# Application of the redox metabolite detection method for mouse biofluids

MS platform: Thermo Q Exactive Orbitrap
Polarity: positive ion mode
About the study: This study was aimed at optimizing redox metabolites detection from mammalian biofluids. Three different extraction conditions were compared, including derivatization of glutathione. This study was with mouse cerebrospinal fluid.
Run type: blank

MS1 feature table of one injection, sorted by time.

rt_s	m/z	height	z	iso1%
408	238.091	3.4e4	-	-
408	340.122	3.1e4	-	-
409	124.112	6.0e4	-	-
409	166.086	4.8e4	-	-
409	180.149	3.6e4	-	-
409	213.123	3.4e4	-	-
409	279.180	3.2e4	-	-
411	136.112	5.2e4	-	-
411	173.201	3.8e4	-	-
412	258.156	4.3e4	-	-
412	338.341	4.1e4	-	-
412	168.138	3.9e4	-	-
412	550.217	3.7e4	-	-
415	334.338	3.9e4	-	-
415	200.201	3.8e4	-	-
417	344.227	6.0e4	-	-
417	104.074	5.9e4	-	-
417	157.170	5.2e4	-	-
417	312.362	4.8e4	-	-
417	400.305	3.9e4	-	-
417	278.268	3.9e4	-	-
417	159.149	3.7e4	-	-
417	185.153	3.6e4	-	-
417	309.227	3.5e4	-	-
417	138.055	3.2e4	-	-
417	114.103	3.2e4	-	-
417	182.190	2.9e4	-	-
418	177.113	6.7e4	-	-
418	256.175	6.6e4	-	-
418	169.170	6.1e4	-	-
418	136.087	6.0e4	-	-
418	246.133	5.5e4	-	-
418	158.129	5.2e4	-	-
418	89.071	5.0e4	-	-
418	122.071	5.0e4	-	-
418	130.097	4.6e4	-	-
418	205.144	4.3e4	-	-
418	116.071	4.3e4	-	-
418	183.124	4.2e4	-	-
418	173.153	3.9e4	-	-
